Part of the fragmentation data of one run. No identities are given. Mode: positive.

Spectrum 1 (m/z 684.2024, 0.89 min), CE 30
427.6639 : 100.0
470.3269 : 94.6
359.0290 : 92.6
444.1564 : 89.1
647.9518 : 85.8
91.0579 : 77.6
328.7950 : 76.3
122.0724 : 75.7
105.9463 : 66.8
86.8623 : 64.2

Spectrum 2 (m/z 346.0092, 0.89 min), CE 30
162.8791 : 100.0
76.9233 : 78.3
68.9884 : 67.9
53.0695 : 59.3

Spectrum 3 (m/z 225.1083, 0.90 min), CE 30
142.0350 : 100.0
119.0192 : 49.2
160.0453 : 38.4
161.0659 : 36.3
179.0764 : 28.1
101.0090 : 15.7
137.0294 : 13.1
124.0247 : 7.3
184.0824 : 4.6
165.0512 : 3.9
172.9636 : 3.5
95.0854 : 3.3
214.2649 : 3.1
173.1707 : 3.0
157.1998 : 3.0

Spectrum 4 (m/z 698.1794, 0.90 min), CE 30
91.5539 : 100.0
126.8229 : 31.6
62.1198 : 25.0
51.3440 : 24.3

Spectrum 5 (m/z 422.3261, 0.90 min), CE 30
85.0292 : 100.0
422.3249 : 66.6
95.0860 : 32.6
334.3330 : 29.5
93.9512 : 24.0

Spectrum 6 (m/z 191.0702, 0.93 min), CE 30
149.0233 : 100.0
96.0464 : 13.7
157.9053 : 13.5
61.9819 : 13.2

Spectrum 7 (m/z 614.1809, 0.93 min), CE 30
614.1758 : 100.0
555.1651 : 72.7
405.3928 : 46.8
81.9165 : 43.1
342.4135 : 42.6
213.8934 : 42.4

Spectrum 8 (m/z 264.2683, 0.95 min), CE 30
264.2677 : 100.0
67.9750 : 13.2
72.0397 : 13.1
117.9761 : 12.7

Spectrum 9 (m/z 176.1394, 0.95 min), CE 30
118.0866 : 100.0
143.5961 : 41.5
118.5406 : 40.7
106.3304 : 40.6
169.1446 : 38.2
75.7773 : 37.1
96.2451 : 36.3
110.0372 : 35.3

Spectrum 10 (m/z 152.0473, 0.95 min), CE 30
152.0475 : 100.0
59.0738 : 20.8
58.0660 : 14.0
103.0371 : 4.8
69.9472 : 4.5

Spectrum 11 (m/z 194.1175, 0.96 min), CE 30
194.1173 : 100.0
135.0440 : 18.1
93.1156 : 7.4
144.1279 : 7.3
58.0661 : 7.0
53.0369 : 6.3

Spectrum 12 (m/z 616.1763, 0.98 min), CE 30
616.1763 : 100.0
557.1633 : 70.2
557.0837 : 6.7
535.1739 : 5.6
498.1494 : 5.1
542.4041 : 4.8
507.9696 : 4.7
233.9329 : 4.5
294.9359 : 4.5
134.9477 : 4.4
225.9425 : 4.3
109.9345 : 3.7
99.9962 : 3.6

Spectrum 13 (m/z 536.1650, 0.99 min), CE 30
299.0620 : 100.0
260.2369 : 29.4
377.3782 : 27.6
167.0562 : 26.8

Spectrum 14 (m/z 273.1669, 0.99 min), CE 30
273.1665 : 100.0
52.0245 : 14.6
61.0211 : 14.5
82.1187 : 13.8

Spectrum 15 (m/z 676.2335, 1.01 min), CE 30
616.1768 : 100.0
557.1630 : 24.3
616.0784 : 5.2
519.0398 : 2.6
251.2303 : 2.5
172.8773 : 2.4
210.8171 : 2.3
104.0695 : 2.3

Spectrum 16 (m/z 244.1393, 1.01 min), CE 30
119.0193 : 100.0
161.0659 : 69.5
142.0350 : 62.8
179.0766 : 48.4
137.0294 : 33.5
101.0090 : 31.4
160.0452 : 18.3
179.0401 : 8.8
161.0301 : 5.3
124.0248 : 4.8
167.1066 : 3.8
161.0454 : 3.2
52.9517 : 2.4

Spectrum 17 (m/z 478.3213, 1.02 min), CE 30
478.3195 : 100.0
95.8988 : 28.0
128.8339 : 25.0
90.1061 : 24.1

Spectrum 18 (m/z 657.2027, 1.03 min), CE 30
616.1754 : 100.0
557.1591 : 47.7
404.2628 : 9.8
630.5370 : 9.6
298.8558 : 9.3
549.4697 : 9.3
430.0621 : 9.2
512.2785 : 9.0
646.1698 : 8.7
233.2812 : 8.5
264.9808 : 8.3
186.9185 : 8.1
583.0488 : 8.1
112.9592 : 7.6

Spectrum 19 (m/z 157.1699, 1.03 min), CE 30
157.1700 : 100.0
91.5540 : 28.6
149.2516 : 8.3
114.3326 : 8.1
60.4254 : 7.7
68.6106 : 7.5
66.7306 : 7.5
59.5316 : 6.6

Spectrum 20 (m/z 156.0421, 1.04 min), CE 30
110.0718 : 100.0
156.0420 : 78.1
112.1125 : 13.8
98.0969 : 11.9
109.1023 : 11.7

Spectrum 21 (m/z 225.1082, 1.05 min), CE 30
142.0349 : 100.0
119.0193 : 78.7
160.0456 : 33.5
161.0657 : 30.9
137.0295 : 28.4
179.0762 : 25.1
101.0089 : 23.5
124.0248 : 13.1
184.0819 : 3.1
143.0556 : 3.1
192.9913 : 2.5
126.9905 : 2.4
172.9399 : 2.2

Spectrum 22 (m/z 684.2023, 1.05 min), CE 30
359.0292 : 100.0
180.9197 : 56.9
197.9978 : 53.2
70.0609 : 50.0
176.8311 : 48.2

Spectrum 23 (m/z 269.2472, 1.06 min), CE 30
223.1805 : 100.0
104.9923 : 98.6
91.0549 : 59.7
103.9940 : 58.8
139.1038 : 52.4
184.1145 : 49.8

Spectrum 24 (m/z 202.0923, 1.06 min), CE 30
160.0445 : 100.0
102.0920 : 99.6
184.1697 : 96.4
128.9531 : 88.5
50.0587 : 75.5
64.0808 : 71.7

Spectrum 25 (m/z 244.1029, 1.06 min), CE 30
119.0193 : 100.0
161.0658 : 85.9
142.0350 : 55.6
179.0764 : 53.2
137.0295 : 50.0
160.0456 : 23.9
101.0089 : 16.9
179.0401 : 8.5
124.0244 : 7.1
184.0822 : 6.0
203.2196 : 3.4
232.1526 : 3.2
89.0019 : 3.1

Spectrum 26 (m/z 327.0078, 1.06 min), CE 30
98.9845 : 100.0
168.9891 : 24.3
140.9947 : 23.0
98.9789 : 16.8

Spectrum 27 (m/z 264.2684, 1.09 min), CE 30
264.2679 : 100.0
91.5548 : 43.7
168.4973 : 41.2
116.0539 : 40.8
123.6729 : 39.4
97.3829 : 37.4
176.3933 : 37.2
98.3320 : 34.8

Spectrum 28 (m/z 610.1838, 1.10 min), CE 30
355.0696 : 100.0
239.0939 : 75.5
91.0580 : 51.2
131.9013 : 46.8
299.0620 : 44.5
231.2391 : 40.1
385.0707 : 38.8
66.0258 : 31.3

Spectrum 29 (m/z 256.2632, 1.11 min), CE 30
256.2618 : 100.0
91.5527 : 76.4
171.6546 : 60.9
76.3404 : 58.7
103.4156 : 57.5
88.3745 : 53.0
65.2491 : 46.7
69.7245 : 45.2

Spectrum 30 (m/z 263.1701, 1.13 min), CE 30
161.0655 : 100.0
119.0195 : 97.1
179.0760 : 69.4
101.0089 : 37.0
137.0293 : 27.1
154.1367 : 15.4
179.0580 : 14.5
109.9134 : 13.9

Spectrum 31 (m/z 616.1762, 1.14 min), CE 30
616.1779 : 100.0
557.1639 : 58.6
595.5288 : 6.6
465.6816 : 6.0
168.9255 : 5.3
55.9765 : 4.5

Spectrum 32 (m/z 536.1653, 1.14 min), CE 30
299.0609 : 100.0
167.0559 : 48.7
425.8924 : 23.0
408.6892 : 21.7
77.9209 : 19.9
63.9426 : 17.2

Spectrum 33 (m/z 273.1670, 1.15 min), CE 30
273.1662 : 100.0
192.8355 : 12.0
152.9669 : 10.7
196.8786 : 10.1
63.0392 : 9.7

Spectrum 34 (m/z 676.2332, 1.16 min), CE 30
616.1759 : 100.0
557.1631 : 52.7
616.0774 : 7.7
579.9658 : 5.5
180.1717 : 4.3
321.7678 : 4.1
130.1096 : 3.9

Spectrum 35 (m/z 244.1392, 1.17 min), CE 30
119.0192 : 100.0
161.0659 : 80.2
142.0350 : 58.5
179.0764 : 56.8
137.0296 : 36.7
101.0090 : 20.3
160.0452 : 20.0
184.0824 : 6.4
179.0398 : 5.8
161.0293 : 4.9
143.0563 : 4.0
220.0427 : 3.3

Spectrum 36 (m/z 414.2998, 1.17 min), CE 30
296.3470 : 100.0
76.0402 : 95.2
149.1637 : 78.8
126.8462 : 62.9

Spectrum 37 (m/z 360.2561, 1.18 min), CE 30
342.2452 : 100.0
296.2408 : 61.4
314.2539 : 15.7
52.9985 : 12.3

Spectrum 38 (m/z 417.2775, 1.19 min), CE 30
296.2414 : 100.0
314.2516 : 94.4
399.2660 : 73.7
256.2615 : 56.3
361.8964 : 51.0
386.7109 : 50.4

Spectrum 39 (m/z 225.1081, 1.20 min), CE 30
142.0350 : 100.0
119.0193 : 65.0
160.0456 : 32.1
161.0659 : 29.8
137.0294 : 25.0
179.0764 : 25.0
101.0088 : 21.1
124.0250 : 6.3
184.0818 : 4.1
66.9938 : 2.4

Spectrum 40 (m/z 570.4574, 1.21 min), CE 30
184.0736 : 100.0
91.5522 : 88.1
158.1237 : 76.8
184.5913 : 72.0
89.2463 : 65.2
94.4952 : 63.4
61.6687 : 57.7
55.5789 : 54.7
59.2867 : 53.9

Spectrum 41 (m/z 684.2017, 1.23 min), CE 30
359.0298 : 100.0
159.9785 : 36.9
222.1423 : 36.0
52.0597 : 30.1

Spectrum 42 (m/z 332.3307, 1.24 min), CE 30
332.3303 : 100.0
97.9563 : 54.4
317.3941 : 53.5
138.8474 : 50.8
115.0357 : 50.0
178.1025 : 47.3
51.0392 : 45.0
57.9007 : 39.6

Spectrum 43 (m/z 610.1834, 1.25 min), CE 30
355.0686 : 100.0
239.0953 : 67.1
318.2416 : 40.9
299.0576 : 40.3
103.9950 : 38.5
73.0475 : 35.2
89.0015 : 34.4
223.2285 : 33.9
314.0266 : 32.2
259.2822 : 31.8

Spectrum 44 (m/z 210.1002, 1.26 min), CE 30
152.0475 : 100.0
91.5558 : 39.2
91.5508 : 25.4
155.7811 : 20.1
51.8174 : 18.5
73.3640 : 18.0
54.7277 : 17.7
71.6093 : 17.4
115.4692 : 16.5
71.6343 : 16.2

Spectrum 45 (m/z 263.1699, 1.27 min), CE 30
161.0662 : 100.0
119.0194 : 95.3
179.0761 : 90.4
137.0295 : 48.1
101.0091 : 23.4
173.0851 : 17.2
125.1124 : 16.2
257.1134 : 15.6
244.1204 : 14.7

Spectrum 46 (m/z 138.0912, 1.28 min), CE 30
138.0913 : 100.0
108.0355 : 1.2

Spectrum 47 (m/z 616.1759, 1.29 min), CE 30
616.1767 : 100.0
557.1623 : 62.1
425.6795 : 6.2
417.6663 : 5.6
71.0063 : 5.2
68.0650 : 4.3
55.8994 : 4.3

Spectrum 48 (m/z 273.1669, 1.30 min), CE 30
273.1665 : 100.0
91.5539 : 31.5
132.6747 : 10.1
92.6956 : 9.5
109.3853 : 8.5
216.6464 : 8.5
65.0013 : 7.3

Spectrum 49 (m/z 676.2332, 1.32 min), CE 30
616.1763 : 100.0
557.1628 : 38.1
452.4067 : 3.6
198.7904 : 3.5
242.8941 : 3.5

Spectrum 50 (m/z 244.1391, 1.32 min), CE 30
161.0659 : 100.0
119.0192 : 91.0
142.0350 : 65.1
179.0766 : 55.2
137.0297 : 33.1
160.0455 : 23.6
101.0090 : 19.5
143.0551 : 7.9
146.8725 : 5.8
54.0258 : 5.4

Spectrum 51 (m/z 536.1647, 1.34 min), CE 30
299.0616 : 100.0
167.0554 : 46.9
344.9746 : 24.1
526.2932 : 23.7
416.9192 : 22.1
277.0095 : 19.8
93.1308 : 19.5
187.0957 : 19.5
149.0444 : 19.0
338.2924 : 18.9
50.9928 : 17.1

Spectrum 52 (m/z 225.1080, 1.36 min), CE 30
142.0351 : 100.0
119.0192 : 57.4
137.0297 : 32.8
179.0762 : 28.0
161.0665 : 25.9
160.0454 : 24.5
101.0088 : 15.6
124.0251 : 6.6
154.8228 : 3.2
192.8848 : 3.2
184.0817 : 3.1
61.9702 : 3.0
53.0100 : 2.9
70.0655 : 2.8

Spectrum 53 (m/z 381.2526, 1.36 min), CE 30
190.0860 : 100.0
190.1586 : 90.7
308.2021 : 31.7
137.9235 : 18.3
336.1943 : 18.0
375.2371 : 17.4
128.1214 : 13.3
53.9738 : 10.8

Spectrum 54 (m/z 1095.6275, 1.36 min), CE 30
184.0732 : 100.0
459.9180 : 9.6
500.4155 : 7.7
392.2568 : 7.6
279.9069 : 7.5
1052.8705 : 7.4
174.7989 : 7.1
544.6229 : 7.0
135.0192 : 6.8
180.8721 : 6.8
203.0930 : 6.6
205.8920 : 6.5

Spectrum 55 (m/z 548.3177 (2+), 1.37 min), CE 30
184.0732 : 100.0
91.5523 : 16.9
76.0224 : 11.4
301.3087 : 11.2
214.5171 : 11.0
206.7381 : 10.8
728.2632 : 10.6
434.5560 : 10.4
295.4596 : 10.3
226.4073 : 10.3
162.1476 : 9.5
104.1069 : 9.2
179.0486 : 9.0
96.6510 : 8.7
108.5493 : 7.9

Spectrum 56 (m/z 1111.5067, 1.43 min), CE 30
616.1771 : 100.0
104.1078 : 14.4
891.0278 : 11.6
837.8300 : 11.1
299.9717 : 11.1
557.1591 : 10.4
562.2926 : 10.2
170.1963 : 9.6
126.8896 : 9.6
225.2314 : 9.2
236.1863 : 8.6
109.8484 : 7.9

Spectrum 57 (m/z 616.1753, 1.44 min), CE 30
616.1770 : 100.0
557.1625 : 58.4
484.6697 : 7.1
325.7344 : 6.9
241.7795 : 6.8
119.1562 : 5.5

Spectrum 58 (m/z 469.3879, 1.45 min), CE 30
415.3574 : 100.0
436.1897 : 61.2
291.2319 : 53.9
97.1018 : 53.3
62.9573 : 48.9
84.9994 : 41.1
51.9032 : 39.9

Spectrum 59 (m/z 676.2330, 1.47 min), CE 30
616.1762 : 100.0
557.1636 : 41.4
184.0731 : 5.5
107.8761 : 4.7
52.0690 : 2.7

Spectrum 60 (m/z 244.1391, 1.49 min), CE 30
119.0194 : 100.0
161.0662 : 72.5
142.0351 : 53.3
179.0768 : 42.8
137.0298 : 26.3
101.0089 : 25.2
160.0458 : 16.8
124.0248 : 5.6
184.0818 : 4.6
143.0548 : 4.3
116.0079 : 3.7
96.8588 : 3.4
100.0400 : 3.4

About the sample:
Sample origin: Homo sapiens
Instrument: Thermo Q Exactive Orbitrap
Extract: methanol
Material: whole blood
Method: reversed-phase C18, positive mode
Clinical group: maple syrup urine disease
Sample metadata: sample source: Whole blood; disease state: MSUD
Dataset: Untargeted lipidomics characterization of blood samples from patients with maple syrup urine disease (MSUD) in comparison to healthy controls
